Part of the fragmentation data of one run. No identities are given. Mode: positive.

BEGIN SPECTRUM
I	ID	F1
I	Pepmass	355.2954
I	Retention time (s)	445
Peak m/z      norm. int.
---------------------------
59.062        1.000
88.113        0.318
89.113        0.061
102.090       0.059
103.077       0.077
121.099       0.058
129.064       0.080
130.930       0.080
152.098       0.087
152.115       0.087
165.068       0.180
181.111       0.094
186.997       0.192
199.079       0.074
242.112       0.109
254.180       0.186
294.956       0.090
295.123       0.090
295.189       0.291
295.206       0.141
299.177       0.101
309.240       0.093
319.233       0.063
337.199       0.322
338.156       0.194
338.220       0.258
338.296       0.097
338.343       0.323
END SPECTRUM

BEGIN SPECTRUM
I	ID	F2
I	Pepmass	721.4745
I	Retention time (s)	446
Peak m/z      norm. int.
---------------------------
451.216       0.039
579.538       0.043
580.536       0.504
721.474       1.000
END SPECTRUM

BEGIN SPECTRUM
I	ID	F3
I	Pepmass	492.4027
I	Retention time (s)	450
Peak m/z      norm. int.
---------------------------
102.128       1.000
149.020       0.069
167.038       0.063
307.106       0.222
363.175       0.398
419.237       0.313
475.295       0.354
492.405       0.957
END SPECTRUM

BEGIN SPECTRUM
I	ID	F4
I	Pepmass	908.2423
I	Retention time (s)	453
Peak m/z      norm. int.
---------------------------
221.084       0.030
266.999       0.012
281.053       0.043
341.013       0.052
355.068       0.189
371.098       0.228
429.088       0.169
445.113       0.137
447.114       0.017
503.108       0.023
505.078       0.014
519.134       0.014
848.401       0.018
848.424       0.010
872.353       0.018
908.235       1.000
END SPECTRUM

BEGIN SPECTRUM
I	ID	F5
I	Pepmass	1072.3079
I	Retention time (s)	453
Peak m/z      norm. int.
---------------------------
221.084       0.024
223.063       0.020
266.999       0.029
281.051       0.097
295.101       0.014
297.082       0.026
341.018       0.086
355.069       0.291
371.101       0.331
415.036       0.021
429.088       0.240
445.120       0.264
503.107       0.134
519.138       0.059
577.125       0.042
799.179       0.017
815.209       0.019
1021.235      0.024
1037.267      0.279
1072.302      1.000
END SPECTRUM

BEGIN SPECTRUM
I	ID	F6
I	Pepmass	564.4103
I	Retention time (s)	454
Peak m/z      norm. int.
---------------------------
120.979       0.062
174.987       0.105
192.997       0.099
273.187       0.067
361.188       0.825
547.310       0.057
547.384       1.000
547.469       0.136
564.409       0.626
END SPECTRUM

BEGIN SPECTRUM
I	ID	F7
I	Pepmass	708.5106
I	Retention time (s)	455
Peak m/z      norm. int.
---------------------------
439.201       0.013
495.264       0.086
551.330       0.132
593.525       0.058
593.554       0.028
607.389       0.121
663.456       0.305
691.490       0.014
708.508       1.000
END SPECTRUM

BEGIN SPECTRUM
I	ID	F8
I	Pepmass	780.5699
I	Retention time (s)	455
Peak m/z      norm. int.
---------------------------
118.123       0.240
744.457       0.151
745.601       0.010
745.632       0.013
763.643       0.013
780.567       1.000
END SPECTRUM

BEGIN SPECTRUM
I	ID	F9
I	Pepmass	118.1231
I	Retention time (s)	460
Peak m/z      norm. int.
---------------------------
58.069        0.182
72.084        0.197
74.062        0.064
86.098        0.996
100.114       0.081
101.122       0.132
118.122       1.000
END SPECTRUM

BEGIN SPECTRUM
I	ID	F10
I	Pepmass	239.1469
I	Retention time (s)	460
Peak m/z      norm. int.
---------------------------
58.077        0.029
59.052        0.086
59.063        0.043
69.068        0.047
84.082        0.073
88.115        0.061
95.082        0.068
105.034       0.207
110.021       0.039
117.097       0.030
124.043       0.031
127.046       0.032
133.082       0.043
155.043       0.064
163.074       0.685
170.074       0.037
197.093       0.118
197.145       0.079
209.108       0.041
221.059       0.042
223.125       0.098
239.144       1.000
END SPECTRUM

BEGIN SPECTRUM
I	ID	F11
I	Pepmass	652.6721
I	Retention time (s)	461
Peak m/z      norm. int.
---------------------------
88.113        0.151
282.272       0.007
309.327       0.007
310.318       0.014
327.346       0.007
565.565       0.106
635.393       0.010
635.416       0.007
652.669       1.000
END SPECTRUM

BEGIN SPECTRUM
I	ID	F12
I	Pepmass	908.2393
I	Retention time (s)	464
Peak m/z      norm. int.
---------------------------
223.063       0.019
266.998       0.020
281.051       0.059
297.082       0.025
341.018       0.064
355.070       0.195
371.101       0.250
429.089       0.107
445.119       0.186
503.107       0.022
519.140       0.037
521.117       0.012
908.238       1.000
END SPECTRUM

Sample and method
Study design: Glioblastoma stem-like cells (GSC 8-11) were transduced with lentiviral shRNA against ACADM (two hairpins) or a scrambled control to see how lipid levels change when ACADM is knocked down. Each sample was split into four replicates for lipidomics.
Run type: standard
Material: standard lipid mix
Title: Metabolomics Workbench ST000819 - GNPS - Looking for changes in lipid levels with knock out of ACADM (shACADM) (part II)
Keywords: Metabolomics Workbench, ST000819, MS analysis
